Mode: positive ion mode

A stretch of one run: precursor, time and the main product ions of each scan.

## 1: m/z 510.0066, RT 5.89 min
162.1160 (100) / 468.4787 (87) / 409.9965 (85) / 370.8799 (83) / 405.2111 (78) / 294.1049 (75) /
433.2754 (74) / 368.4281 (71) / 384.6507 (71) / 456.8098 (71) / 433.7892 (67) / 447.2346 (67) /
463.1611 (67) / 220.9350 (66) / 471.7149 (64) / 445.8132 (63) / 461.0178 (63) / 472.2857 (62) /
374.4153 (61) / 389.8948 (61) / 356.8729 (60) / 359.7963 (60) / 392.2129 (59) / 493.3359 (59) /
368.9019 (57) / 411.0126 (56) / 417.3147 (56) / 215.1897 (55)

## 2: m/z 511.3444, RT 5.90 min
511.3416 (100) / 374.1303 (39) / 381.0370 (29) / 415.2925 (28) / 497.0959 (28) / 162.1219 (27) /
352.8801 (27) / 398.8544 (26) / 436.9035 (25) / 373.2301 (25) / 161.1327 (25) / 189.0129 (23) /
252.9481 (23) / 293.1876 (23) / 387.8698 (23) / 427.0920 (23) / 375.8221 (22) / 424.9519 (22) /
277.2277 (21) / 366.8826 (21) / 369.0969 (21) / 457.8312 (21) / 458.1720 (21) / 313.1550 (20) /
330.2590 (20) / 330.1505 (20) / 385.0606 (20) / 358.1297 (20)

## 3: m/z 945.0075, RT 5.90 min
120.0882 (100) / 159.0954 (94) / 688.7906 (85) / 830.4252 (85) / 855.6765 (85) / 830.6775 (78) /
339.2564 (75) / 246.1917 (74) / 833.4043 (74) / 642.8821 (69) / 656.3645 (69) / 201.1278 (66) /
945.0161 (60) / 664.8198 (56) / 715.6755 (54) / 326.1057 (53) / 791.6439 (50) / 941.6156 (50) /
407.1725 (47) / 601.2280 (40) / 716.4530 (40) / 767.7930 (40) / 830.1786 (40) / 923.6682 (35) /
533.2272 (34) / 850.3522 (32) / 861.6715 (16) / 626.5222 (9)

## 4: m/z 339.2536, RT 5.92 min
265.1386 (100) / 229.1117 (81) / 211.1058 (74) / 247.1267 (64) / 278.9020 (55) / 204.9305 (35) /
256.0977 (33) / 206.8896 (32) / 290.9496 (31) / 230.1199 (30) / 239.0128 (29) / 316.9418 (29) /
195.9736 (29) / 279.8983 (29) / 280.1614 (28) / 212.1057 (28) / 181.0864 (27) / 272.8808 (27) /
258.8857 (27) / 244.9443 (26) / 213.0870 (26) / 255.1305 (26) / 251.1345 (25) / 266.1439 (25) /
252.9131 (24) / 259.8922 (24) / 321.2148 (24) / 243.1193 (23)

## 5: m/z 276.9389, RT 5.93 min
247.1223 (100) / 180.9488 (94) / 134.9450 (66) / 230.9357 (57) / 234.9578 (57) / 116.9337 (56) /
229.1158 (47) / 269.9267 (46) / 221.9360 (45) / 194.9098 (45) / 258.1561 (42) / 162.9371 (42) /
99.9873 (39) / 216.9433 (39) / 259.1003 (39) / 91.0567 (37) / 205.9803 (37) / 211.9872 (37) /
105.9860 (36) / 106.0044 (36) / 182.9579 (36) / 198.9683 (36) / 214.1312 (34) / 265.1324 (34) /
163.1524 (32) / 211.1045 (32) / 251.9331 (32) / 159.0402 (31)

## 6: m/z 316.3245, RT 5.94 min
316.3255 (100) / 298.3144 (34) / 140.9207 (22) / 229.1126 (17) / 247.1277 (16) / 281.9932 (15) /
260.8973 (15) / 270.2865 (14) / 256.9392 (14) / 258.9209 (14) / 294.9452 (13) / 106.0895 (13) /
249.1735 (12) / 250.8949 (12) / 194.9163 (12) / 211.1074 (12) / 272.3006 (12) / 276.0162 (12) /
254.2919 (11) / 274.9295 (11) / 254.8794 (11) / 269.9235 (11) / 102.0918 (11) / 143.0446 (11) /
196.9052 (11) / 265.1298 (11) / 277.1151 (11) / 102.0303 (11)

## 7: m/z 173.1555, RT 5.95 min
116.9322 (100) / 156.9630 (37) / 99.9543 (34) / 98.9580 (34) / 133.9859 (34) / 170.9614 (34) /
88.9534 (32) / 106.9635 (32) / 135.9442 (29) / 142.9804 (28) / 132.0715 (26) / 125.0698 (25) /
134.9413 (21) / 138.9494 (18) / 152.9481 (6)

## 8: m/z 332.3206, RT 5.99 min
284.2969 (100) / 300.0322 (27) / 285.3001 (21) / 245.0034 (20) / 276.9203 (18) / 272.8907 (17) /
258.9305 (17) / 270.9118 (17) / 200.9274 (16) / 217.1589 (15) / 192.9320 (15) / 227.0769 (15) /
242.9301 (15) / 285.1804 (15) / 169.1033 (15) / 242.8990 (15) / 182.0733 (14) / 326.9184 (14) /
186.9310 (13) / 245.8796 (13) / 275.2464 (13) / 283.8980 (13) / 215.9523 (13) / 243.0945 (13) /
284.8981 (13) / 248.9442 (13) / 314.3144 (13) / 281.1216 (13)

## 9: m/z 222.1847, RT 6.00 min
140.9598 (100) / 116.9328 (75) / 176.9824 (72) / 152.9521 (53) / 134.9440 (44) / 158.9744 (42) /
173.9119 (36) / 174.9817 (36) / 178.9822 (34) / 142.9613 (32) / 194.9941 (31) / 181.0703 (30) /
150.9553 (29) / 194.9163 (28) / 156.9788 (28) / 169.8936 (28) / 135.9442 (27) / 167.8943 (27) /
122.9548 (27) / 158.9423 (26) / 168.9687 (26) / 181.9122 (25) / 125.9394 (24) / 154.9358 (22) /
137.9658 (21) / 124.0769 (21) / 178.9502 (21) / 216.9185 (20)

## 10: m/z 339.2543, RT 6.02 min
290.8953 (100) / 296.9189 (75) / 221.1451 (60) / 274.8899 (60) / 318.9112 (60) / 214.9445 (59) /
314.9157 (59) / 325.2114 (58) / 222.9274 (57) / 262.8974 (57) / 242.9270 (56) / 121.0672 (55) /
284.9116 (55) / 149.1326 (54) / 236.8700 (54) / 308.8976 (54) / 242.1676 (53) / 186.9337 (52) /
206.0574 (52) / 225.1615 (52) / 226.1661 (52) / 229.1147 (52) / 278.9052 (52) / 109.0691 (51) /
187.1542 (51) / 212.9301 (50) / 236.9711 (50) / 191.1916 (49)

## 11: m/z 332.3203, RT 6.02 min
284.3011 (100) / 290.8953 (40) / 97.1023 (37) / 276.9295 (37) / 227.0679 (37) / 215.0933 (36) /
247.8965 (36) / 304.2214 (36) / 230.9318 (35) / 269.9136 (35) / 299.8951 (35) / 302.1975 (34) /
272.1186 (32) / 225.8818 (32) / 243.1286 (31) / 207.0986 (30) / 160.0230 (30) / 246.8714 (30) /
260.9134 (30) / 153.0293 (29) / 165.0287 (29) / 212.8721 (29) / 178.9130 (29) / 209.8918 (29) /
314.3042 (29) / 95.0827 (28) / 173.9329 (28) / 139.0057 (27)

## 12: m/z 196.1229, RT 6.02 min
174.9738 (100) / 156.9632 (66) / 138.9552 (43) / 161.9573 (28) / 175.9845 (28) / 134.9435 (27) /
121.0304 (25) / 145.9633 (24) / 179.0594 (24) / 162.9593 (23) / 119.0848 (23) / 152.9530 (23) /
157.9647 (23) / 168.1084 (23) / 131.0443 (22) / 192.9624 (22) / 116.9299 (22) / 173.9329 (22) /
135.0084 (21) / 95.0477 (20) / 131.9503 (20) / 182.0652 (20) / 146.0403 (19) / 135.0511 (19) /
166.9621 (18) / 158.9699 (18) / 141.0215 (16) / 139.1113 (16)

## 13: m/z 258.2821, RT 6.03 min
236.9511 (100) / 216.9284 (48) / 200.9311 (28) / 212.9234 (23) / 237.9449 (19) / 253.9556 (19) /
209.1485 (19) / 149.0621 (16) / 189.0895 (16) / 252.9579 (16) / 254.9591 (16) / 191.9408 (16) /
154.9655 (15) / 216.9537 (15) / 235.9367 (15) / 201.9273 (15) / 212.9621 (15) / 162.9465 (15) /
179.9206 (14) / 217.9368 (14) / 252.9494 (14) / 256.3042 (14) / 154.9432 (13) / 163.9236 (12) /
218.9417 (12) / 234.9420 (12) / 206.9182 (11) / 248.0344 (11)

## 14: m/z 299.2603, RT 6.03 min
109.1044 (100) / 194.9121 (76) / 196.9080 (65) / 124.0259 (64) / 223.9507 (61) / 233.1600 (60) /
252.8721 (58) / 230.9354 (57) / 218.1425 (54) / 162.9186 (53) / 154.0650 (53) / 179.9660 (53) /
133.1028 (51) / 262.9329 (50) / 246.0669 (49) / 110.0774 (48) / 231.0800 (48) / 239.9413 (47) /
241.9261 (47) / 158.9295 (46) / 215.9114 (45) / 212.9180 (44) / 282.2785 (43) / 283.2980 (42) /
159.1129 (42) / 280.9214 (40) / 292.9014 (40) / 272.9498 (39)

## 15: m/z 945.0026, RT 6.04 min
945.0119 (100) / 733.6870 (34) / 787.1650 (30) / 801.0677 (28) / 872.5777 (27) / 856.6198 (26) /
795.6750 (26) / 842.6107 (25) / 881.7077 (24) / 576.3784 (23) / 775.6935 (23) / 817.7877 (21) /
848.6178 (21) / 862.6591 (21) / 626.4026 (19) / 839.7073 (19) / 776.4974 (17) / 796.6971 (17) /
842.6915 (16) / 511.1263 (16) / 430.9132 (15) / 452.2487 (15) / 927.5432 (14) / 345.7979 (12) /
921.0269 (12) / 843.4081 (10) / 899.4716 (10) / 858.0300 (8)

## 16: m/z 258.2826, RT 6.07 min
200.9272 (100) / 218.9415 (98) / 216.9314 (79) / 252.9497 (74) / 234.9421 (70) / 198.9216 (58) /
201.9245 (53) / 236.9496 (48) / 220.9291 (46) / 241.9478 (41) / 212.9359 (39) / 252.9797 (39) /
194.9060 (39) / 230.9378 (38) / 136.9369 (35) / 240.1279 (33) / 154.9309 (32) / 175.0712 (32) /
196.9052 (32) / 152.9530 (31) / 237.9432 (31) / 138.9236 (30) / 100.0777 (30) / 134.9436 (30) /
168.9274 (28) / 124.9341 (28) / 183.0752 (27) / 217.9427 (27)

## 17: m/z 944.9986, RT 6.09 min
734.7224 (100) / 790.1606 (97) / 800.1498 (92) / 716.2399 (89) / 381.1458 (77) / 870.1103 (74) /
373.1455 (72) / 610.3978 (71) / 808.1298 (65) / 844.0439 (65) / 542.3236 (63) / 639.0981 (63) /
924.2186 (61) / 858.7297 (60) / 636.4243 (57) / 325.1253 (54) / 765.3630 (54) / 116.0745 (52) /
901.6813 (51) / 737.6761 (46) / 827.9437 (43) / 831.6758 (43) / 936.1274 (43) / 799.6827 (42) /
803.7399 (40) / 735.7261 (35) / 797.6748 (34) / 916.3098 (32)

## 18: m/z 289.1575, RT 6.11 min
136.9324 (100) / 118.9198 (73) / 279.1297 (73) / 200.9556 (56) / 131.0056 (48) / 134.9483 (48) /
208.1022 (48) / 230.9343 (46) / 187.0426 (43) / 193.9603 (42) / 131.0922 (41) / 173.9381 (40) /
163.1549 (39) / 238.8835 (39) / 127.0608 (39) / 159.8997 (38) / 190.9605 (38) / 229.9439 (38) /
173.0076 (37) / 237.8788 (36) / 154.9436 (35) / 167.9226 (35) / 196.9136 (35) / 198.9716 (35) /
228.9732 (35) / 177.0332 (34) / 222.9214 (34) / 91.0548 (33)

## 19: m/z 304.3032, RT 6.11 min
212.2429 (100) / 213.2408 (93) / 91.0539 (57) / 198.9126 (47) / 126.9487 (38) / 260.9713 (38) /
183.1275 (36) / 165.9735 (36) / 259.9261 (34) / 236.1629 (33) / 223.9329 (32) / 105.0716 (30) /
236.9129 (30) / 261.9367 (30) / 260.9198 (30) / 213.1306 (29) / 230.9348 (29) / 242.9208 (28) /
261.0677 (28) / 119.0892 (28) / 304.3013 (28) / 93.0636 (27) / 212.9389 (27) / 226.9179 (27) /
273.8910 (27) / 130.9988 (26) / 197.0533 (26) / 158.9323 (25)

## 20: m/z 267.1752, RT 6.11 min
98.9855 (100) / 134.9467 (17) / 221.9301 (16) / 138.0430 (16) / 194.9108 (16) / 158.0753 (15) /
177.9320 (15) / 107.0829 (15) / 98.9520 (15) / 123.9794 (14) / 100.9897 (14) / 190.9083 (13) /
154.9408 (13) / 165.9504 (13) / 176.9114 (13) / 170.9718 (13) / 248.9474 (13) / 162.9186 (12) /
185.9039 (12) / 175.0739 (12) / 163.1499 (11) / 251.1061 (11) / 133.0649 (10) / 172.9579 (10) /
143.0113 (10) / 224.9406 (10) / 255.0637 (10) / 137.0720 (10)

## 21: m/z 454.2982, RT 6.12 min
313.2776 (100) / 405.8243 (35) / 370.8821 (35) / 175.0423 (33) / 382.8534 (33) / 352.8390 (33) /
372.8150 (33) / 325.1217 (31) / 123.1321 (29) / 322.8828 (29) / 153.1647 (28) / 372.8732 (28) /
107.9662 (28) / 289.9151 (28) / 151.0759 (27) / 289.2209 (27) / 344.8363 (27) / 352.8913 (27) /
322.8577 (26) / 368.2218 (26) / 411.2023 (26) / 342.2403 (26) / 189.1278 (25) / 411.2346 (25) /
158.1029 (24) / 356.8806 (24) / 388.9091 (24) / 415.3034 (23)

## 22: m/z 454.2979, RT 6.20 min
313.2780 (100) / 314.2806 (60) / 282.2812 (30) / 405.1682 (26) / 165.0875 (20) / 368.8845 (17) /
308.8976 (15) / 239.2467 (15) / 342.1805 (15) / 155.0101 (14) / 382.9391 (13) / 147.1246 (13) /
297.8884 (12) / 315.2787 (12) / 352.1499 (12) / 331.3630 (12) / 366.8407 (12) / 369.8696 (12) /
217.0622 (11) / 315.1727 (11) / 331.8196 (11) / 356.8616 (11) / 135.1171 (11) / 318.8721 (11) /
366.8902 (11) / 395.3644 (11) / 59.9408 (11) / 111.1239 (11)

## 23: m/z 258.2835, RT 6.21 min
200.9290 (100) / 236.9507 (92) / 198.9182 (62) / 218.9379 (52) / 234.9441 (42) / 216.9427 (38) /
112.9270 (37) / 123.0151 (36) / 138.9705 (33) / 217.9397 (33) / 252.9417 (32) / 199.9188 (32) /
199.9948 (32) / 219.1313 (32) / 240.9489 (32) / 178.9316 (31) / 118.9220 (29) / 119.0067 (29) /
205.1300 (29) / 216.9348 (29) / 199.0643 (29) / 254.9629 (28) / 204.9362 (27) / 201.9500 (27) /
212.9214 (27) / 182.9390 (26) / 210.9224 (26) / 140.9175 (23)

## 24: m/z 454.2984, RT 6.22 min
313.2763 (100) / 314.2837 (43) / 352.8752 (38) / 342.3794 (34) / 309.8357 (31) / 335.8632 (29) /
367.3745 (28) / 405.9767 (28) / 329.8866 (28) / 155.0090 (27) / 186.1400 (26) / 418.0997 (26) /
312.9120 (26) / 359.9851 (24) / 430.1905 (24) / 376.8625 (24) / 396.8458 (24) / 388.3638 (23) /
388.9052 (23) / 291.1329 (22) / 436.8744 (22) / 299.8668 (22) / 302.8899 (22) / 304.8500 (22) /
371.3293 (22) / 408.1650 (21) / 414.1819 (21) / 190.0293 (21)

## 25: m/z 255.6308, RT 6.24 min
158.9262 (100) / 135.1218 (64) / 186.1156 (63) / 204.9447 (62) / 239.9392 (60) / 121.1044 (59) /
140.9128 (59) / 216.9339 (59) / 153.0293 (58) / 222.9382 (58) / 236.9562 (58) / 167.0907 (54) /
212.9185 (54) / 234.9414 (53) / 172.8872 (51) / 118.0057 (50) / 182.9444 (50) / 209.9581 (50) /
251.1377 (50) / 173.0076 (50) / 221.9301 (50) / 197.1566 (49) / 186.9201 (48) / 210.1110 (48) /
111.1239 (47) / 196.9443 (45) / 169.9221 (44) / 219.1195 (44)

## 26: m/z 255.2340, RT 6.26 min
216.9352 (100) / 107.0855 (70) / 221.9390 (70) / 91.0529 (61) / 164.9290 (57) / 232.9352 (56) /
239.9336 (56) / 105.0028 (55) / 202.9184 (55) / 183.0171 (54) / 240.9365 (54) / 252.9544 (54) /
123.0968 (53) / 234.9513 (51) / 97.1057 (49) / 176.9035 (49) / 202.7625 (49) / 214.9153 (49) /
232.9656 (48) / 151.0416 (47) / 197.0959 (47) / 218.9369 (47) / 198.9118 (45) / 244.9162 (45) /
191.0623 (43) / 112.9207 (36) / 180.9043 (36) / 238.9174 (35)

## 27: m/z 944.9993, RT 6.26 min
874.1186 (100) / 474.8409 (65) / 848.0961 (64) / 825.8206 (63) / 785.6637 (58) / 843.0266 (54) /
778.7451 (51) / 717.0497 (49) / 774.6407 (47) / 753.6806 (46) / 761.7280 (44) / 283.1105 (36) /
670.0435 (36) / 889.6382 (36) / 519.4070 (33) / 708.6755 (33) / 928.1676 (28) / 861.6715 (26) /
805.6142 (22) / 780.9738 (21) / 936.7851 (18)

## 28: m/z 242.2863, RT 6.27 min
176.9871 (100) / 239.1543 (52) / 95.0846 (50) / 119.9573 (49) / 221.9360 (49) / 97.9725 (48) /
142.0253 (48) / 194.0947 (47) / 176.9008 (47) / 180.9284 (46) / 200.9585 (46) / 200.9346 (45) /
182.9821 (37) / 179.9740 (35) / 168.0645 (33) / 175.0238 (33) / 223.1087 (33) / 178.9556 (32) /
221.1303 (31) / 154.9086 (30) / 213.1335 (29) / 136.9369 (29) / 133.9767 (26) / 110.9792 (26) /
183.0952 (25) / 239.8720 (24) / 180.9739 (18) / 239.9922 (17)

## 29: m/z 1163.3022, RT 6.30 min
242.2862 (100) / 243.2900 (30) / 921.9958 (17) / 922.0359 (13) / 241.1127 (12) / 244.3093 (10) /
247.1232 (10) / 984.6058 (10) / 905.5040 (9) / 1082.1287 (8) / 1070.6891 (8) / 924.0250 (7) /
934.8978 (7) / 1042.0671 (7) / 609.1888 (6) / 1035.7615 (6) / 923.0142 (5) / 244.9972 (5) /
1067.9054 (5) / 821.5254 (4) / 363.1867 (4) / 1116.8385 (3)

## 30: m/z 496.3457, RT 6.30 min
184.0761 (100) / 104.1102 (63) / 262.7522 (40) / 158.1129 (35) / 287.0891 (31) / 472.3333 (31) /
388.9915 (31) / 173.1385 (30) / 372.0775 (28) / 186.0803 (28) / 478.3277 (28) / 349.1366 (27) /
344.8392 (26) / 158.9599 (26) / 206.1688 (25) / 428.1703 (25) / 259.1163 (23) / 496.3463 (23) /
329.9083 (23) / 251.2134 (22) / 319.1779 (22) / 357.1662 (21) / 479.2354 (21) / 298.9370 (20) /
365.3594 (20) / 402.7790 (20) / 185.0717 (19) / 180.1022 (18)

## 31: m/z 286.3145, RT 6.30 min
244.9142 (100) / 165.0978 (95) / 233.8656 (91) / 269.9235 (90) / 229.9107 (89) / 239.9429 (89) /
180.9632 (81) / 274.1546 (79) / 178.9103 (78) / 222.9393 (78) / 154.9432 (73) / 255.1718 (70) /
172.9421 (69) / 216.9180 (69) / 278.9535 (69) / 142.9756 (64) / 113.9848 (63) / 185.0474 (63) /
227.0199 (63) / 252.9418 (62) / 260.9391 (62) / 270.9577 (60) / 246.9543 (59) / 260.9166 (58) /
206.9039 (57) / 216.9265 (57) / 228.9822 (57) / 218.9369 (56)

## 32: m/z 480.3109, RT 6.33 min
339.2895 (100) / 308.2998 (48) / 359.0530 (48) / 421.3493 (47) / 411.2790 (46) / 111.0463 (44) /
466.3446 (44) / 151.1493 (43) / 261.0774 (42) / 264.2447 (42) / 300.9568 (42) / 289.8541 (41) /
371.0226 (41) / 390.8503 (41) / 397.1868 (41) / 440.8351 (40) / 300.8947 (38) / 336.9327 (38) /
297.1847 (38) / 429.0190 (38) / 394.8225 (36) / 149.1326 (36) / 379.2172 (35) / 433.8099 (35) /
370.3942 (34) / 416.3232 (34) / 137.1349 (34) / 334.8646 (34)

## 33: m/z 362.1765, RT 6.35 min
320.9029 (100) / 297.8919 (93) / 272.8899 (69) / 251.9299 (68) / 284.8842 (60) / 338.9119 (55) /
191.9464 (52) / 232.9322 (51) / 337.2140 (50) / 260.9166 (49) / 248.8751 (48) / 285.8765 (47) /
328.8608 (47) / 306.9071 (46) / 292.9218 (45) / 224.9376 (44) / 253.1254 (44) / 188.9185 (42) /
308.9151 (42) / 358.0845 (42) / 204.8934 (41) / 198.9183 (41) / 280.8780 (41) / 301.2020 (41) /
318.9148 (41) / 342.3683 (40) / 243.1131 (38) / 264.9148 (38)

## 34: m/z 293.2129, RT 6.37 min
117.9971 (100) / 234.9168 (69) / 211.1074 (66) / 134.9436 (65) / 198.0939 (63) / 257.9323 (61) /
293.2166 (61) / 282.2372 (60) / 230.9046 (55) / 239.9413 (55) / 269.9202 (54) / 212.9188 (52) /
246.9292 (52) / 265.1157 (52) / 149.1398 (51) / 136.0099 (50) / 155.0919 (50) / 200.9331 (49) /
195.9123 (47) / 203.9147 (47) / 244.0201 (47) / 250.9378 (45) / 260.9230 (45) / 108.9964 (43) /
291.2008 (43) / 204.9305 (42) / 214.9153 (42) / 233.9447 (42)

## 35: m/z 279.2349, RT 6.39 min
134.9446 (100) / 236.9527 (65) / 117.0715 (61) / 212.9229 (61) / 112.9545 (59) / 161.0998 (59) /
188.9773 (58) / 215.9465 (57) / 277.1780 (57) / 196.8801 (56) / 135.1194 (54) / 136.9374 (53) /
178.0249 (53) / 145.1062 (52) / 147.1246 (52) / 207.0413 (52) / 231.9339 (52) / 146.1004 (51) /
239.9398 (51) / 189.9608 (50) / 176.9750 (48) / 179.9233 (48) / 242.9084 (47) / 172.1292 (44) /
148.1256 (42) / 183.0306 (42) / 214.0177 (41) / 95.0816 (40)

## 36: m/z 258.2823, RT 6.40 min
218.9393 (100) / 236.9497 (78) / 234.9447 (51) / 198.9197 (50) / 252.9507 (42) / 196.9024 (33) /
188.9554 (32) / 192.9375 (29) / 150.0746 (27) / 211.0293 (27) / 254.9661 (27) / 219.9156 (26) /
235.9489 (26) / 216.9308 (24) / 255.9576 (24) / 183.9364 (23) / 231.9430 (23) / 252.8864 (23) /
212.9243 (23) / 178.9396 (22) / 182.9216 (22) / 194.9149 (22) / 219.9439 (21) / 222.9214 (21) /
112.9905 (19) / 140.1131 (19) / 201.9284 (19) / 134.9159 (19)

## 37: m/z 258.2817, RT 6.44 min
218.9380 (100) / 200.9274 (65) / 236.9500 (63) / 234.9373 (55) / 198.9207 (48) / 216.9259 (47) /
252.9492 (40) / 240.9427 (38) / 174.9764 (37) / 222.9422 (37) / 212.9174 (37) / 255.9608 (34) /
249.9343 (34) / 156.9563 (31) / 210.9344 (30) / 235.0632 (29) / 194.9163 (28) / 238.9389 (27) /
134.1080 (26) / 201.9273 (26) / 121.0877 (26) / 214.9241 (25) / 217.9280 (24) / 186.9038 (22) /
230.9318 (21) / 126.0980 (21) / 236.0529 (21) / 253.9493 (18)

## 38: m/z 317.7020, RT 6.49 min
225.1624 (100) / 247.1547 (61) / 216.1550 (40) / 257.1626 (37) / 134.9436 (34) / 256.1625 (32) /
199.1373 (29) / 145.0415 (27) / 192.0870 (27) / 234.1654 (26) / 269.9169 (26) / 121.0584 (26) /
226.1511 (26) / 233.1543 (26) / 299.9426 (25) / 105.0686 (25) / 238.1514 (24) / 135.1182 (24) /
122.9511 (23) / 170.9223 (23) / 287.9091 (23) / 229.1358 (23) / 297.1813 (23) / 265.1578 (22) /
98.0060 (21) / 218.1455 (21) / 161.0695 (21) / 180.9445 (21)

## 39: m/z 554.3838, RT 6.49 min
495.3479 (100) / 496.3543 (42) / 497.3561 (15) / 417.7742 (14) / 344.3745 (13) / 451.3601 (12) /
378.8298 (12) / 452.3690 (11) / 225.1078 (11) / 386.4717 (11) / 458.8069 (11) / 177.1180 (10) /
408.8327 (10) / 215.1897 (10) / 529.3647 (10) / 388.1010 (9) / 480.9972 (9) / 107.0870 (9) /
279.1496 (9) / 357.1587 (8) / 433.8431 (8) / 455.7810 (8) / 431.3099 (8) / 513.3660 (8) /
524.6270 (8) / 247.1795 (8) / 194.7830 (8) / 396.8656 (8)

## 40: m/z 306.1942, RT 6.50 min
225.1604 (100) / 206.0202 (99) / 235.1029 (95) / 224.1235 (92) / 210.9079 (88) / 222.9779 (88) /
128.0160 (86) / 201.1250 (85) / 172.9552 (84) / 216.1542 (84) / 277.1117 (82) / 125.0988 (79) /
201.1606 (79) / 219.9481 (79) / 225.9626 (79) / 283.8846 (79) / 236.9220 (78) / 231.9248 (77) /
252.1479 (77) / 282.0299 (75) / 200.9246 (74) / 211.0264 (73) / 249.1201 (73) / 304.3015 (73) /
157.1010 (69) / 189.1661 (69) / 151.1174 (67) / 216.7573 (67)

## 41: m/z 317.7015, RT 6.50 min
247.1577 (100) / 225.1603 (83) / 216.1585 (51) / 203.1789 (33) / 238.1492 (27) / 265.1727 (27) /
234.1638 (26) / 256.1620 (22) / 133.1037 (22) / 189.1697 (21) / 180.9498 (20) / 296.9225 (20) /
135.1171 (19) / 177.1680 (18) / 113.0434 (17) / 185.0880 (17) / 196.0850 (17) / 227.1548 (17) /
107.0829 (16) / 141.0735 (16) / 258.9177 (16) / 165.0696 (16) / 168.9920 (15) / 206.1144 (15) /
246.1636 (15) / 305.1509 (15) / 138.0874 (15) / 217.1120 (15)

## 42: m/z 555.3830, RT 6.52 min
495.3490 (100) / 496.3511 (66) / 451.3660 (29) / 513.3645 (18) / 497.3527 (13) / 227.0319 (13) /
452.3618 (11) / 482.8365 (10) / 521.8137 (10) / 449.1095 (9) / 431.3512 (9) / 471.3001 (9) /
490.8195 (9) / 245.2247 (9) / 345.2873 (8) / 153.0170 (8) / 165.1003 (8) / 426.8124 (8) /
289.1498 (8) / 536.3798 (8) / 511.1533 (8) / 109.1024 (7) / 117.9993 (7) / 329.8793 (7) /
462.1893 (7) / 495.4378 (7) / 239.0651 (7) / 277.1382 (7)

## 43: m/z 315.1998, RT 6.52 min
225.1614 (100) / 256.1599 (40) / 238.1496 (39) / 247.1555 (33) / 216.1570 (32) / 258.9113 (28) /
234.1682 (26) / 235.1792 (25) / 278.9202 (21) / 213.1306 (19) / 193.1144 (18) / 258.2808 (18) /
230.1612 (17) / 256.1869 (17) / 181.1025 (16) / 266.9139 (16) / 222.1555 (16) / 247.0450 (16) /
265.1660 (16) / 108.0882 (16) / 200.1102 (16) / 219.9806 (15) / 236.1691 (15) / 160.8902 (15) /
210.1485 (15) / 225.0242 (15) / 133.1053 (15) / 186.0776 (15)

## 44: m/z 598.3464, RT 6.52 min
593.3403 (100) / 575.3349 (97) / 576.3332 (55) / 547.3353 (38) / 558.3121 (37) / 461.0690 (37) /
557.3199 (35) / 511.3225 (29) / 570.8207 (29) / 461.7530 (27) / 299.1951 (26) / 530.3317 (26) /
113.0920 (26) / 361.8529 (26) / 125.0609 (25) / 479.1440 (25) / 535.0348 (24) / 534.7586 (24) /
194.0587 (23) / 349.2036 (23) / 462.1337 (22) / 594.3331 (22) / 495.3485 (21) / 140.0283 (21) /
129.0517 (21) / 164.9265 (21) / 514.3530 (21) / 303.1809 (20)

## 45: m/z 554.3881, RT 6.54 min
495.3488 (100) / 496.3530 (53) / 451.3579 (12) / 480.4866 (12) / 514.3891 (12) / 372.9802 (12) /
93.0751 (12) / 443.0274 (12) / 121.1000 (11) / 515.2244 (11) / 133.0982 (11) / 497.3576 (11) /
510.8294 (11) / 203.1764 (10) / 312.9754 (10) / 396.0057 (10) / 453.3370 (10) / 257.1881 (10) /
448.2832 (10) / 526.4337 (10) / 233.1448 (9) / 243.1193 (9) / 401.1673 (9) / 552.8064 (9) /
472.8741 (9) / 117.9647 (9) / 513.3334 (9) / 291.1940 (8)

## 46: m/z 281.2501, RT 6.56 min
133.1028 (100) / 153.1302 (59) / 231.9339 (59) / 224.0609 (58) / 265.1092 (58) / 120.0903 (57) /
105.0721 (56) / 101.9520 (54) / 179.0381 (50) / 270.9347 (50) / 178.9529 (48) / 250.9611 (48) /
95.0865 (47) / 127.0227 (46) / 93.0694 (45) / 125.9394 (45) / 222.9363 (45) / 224.9406 (45) /
133.9813 (43) / 212.9301 (43) / 269.9235 (42) / 121.0990 (41) / 123.1145 (39) / 215.0875 (38) /
232.0764 (37) / 272.9301 (36) / 192.8794 (33) / 210.9831 (32)

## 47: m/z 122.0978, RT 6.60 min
106.0655 (100) / 97.9922 (38)

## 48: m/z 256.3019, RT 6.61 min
198.9232 (100) / 236.9496 (88) / 230.9288 (70) / 187.0398 (68) / 217.9427 (59) / 240.9389 (59) /
164.9262 (54) / 192.9624 (54) / 174.9896 (52) / 181.0569 (51) / 122.1030 (45) / 132.9352 (45) /
194.9077 (45) / 158.9305 (43) / 166.9466 (41) / 241.0570 (41) / 181.9928 (40) / 228.9280 (38) /
232.9716 (38) / 140.9270 (37) / 197.9511 (36) / 199.9244 (35) / 234.9421 (33) / 158.1004 (32) /
200.9472 (32) / 161.9016 (31) / 191.9629 (29) / 213.0725 (29)

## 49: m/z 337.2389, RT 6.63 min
258.8825 (100) / 249.8997 (67) / 312.9244 (62) / 330.9103 (60) / 181.9686 (57) / 331.2254 (57) /
135.0107 (50) / 276.8941 (50) / 287.9125 (50) / 259.9018 (50) / 279.9149 (50) / 236.8853 (49) /
278.8936 (48) / 136.9369 (47) / 234.9320 (46) / 269.9267 (45) / 292.9095 (45) / 236.9282 (44) /
240.8655 (44) / 283.0134 (43) / 277.9273 (42) / 309.9268 (42) / 205.0673 (41) / 283.1574 (41) /
212.9172 (40) / 245.1281 (40) / 271.1117 (40) / 310.9156 (40)

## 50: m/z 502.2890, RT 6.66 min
433.2679 (100) / 397.2453 (59) / 451.2777 (53) / 416.2506 (47) / 480.3134 (46) / 437.8234 (37) /
415.2526 (35) / 179.0727 (32) / 434.2645 (32) / 272.1613 (31) / 489.2335 (31) / 420.0186 (29) /
420.3653 (27) / 163.1473 (26) / 353.1718 (26) / 371.1644 (26) / 476.8162 (26) / 301.1398 (25) /
398.2426 (25) / 476.3209 (24) / 300.8912 (24) / 437.2364 (24) / 457.8227 (24) / 414.8019 (23) /
445.1621 (22) / 125.9863 (21) / 451.3222 (21) / 311.1613 (21)

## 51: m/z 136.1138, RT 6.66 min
121.0870 (100) / 120.0818 (84) / 105.0619 (66) / 106.9594 (60) / 120.9424 (58) / 124.0149 (54) /
116.9317 (49) / 104.0485 (48) / 106.0680 (40) / 134.1022 (37) / 118.8873 (35) / 102.9551 (31) /
136.1160 (22) / 119.1000 (19)
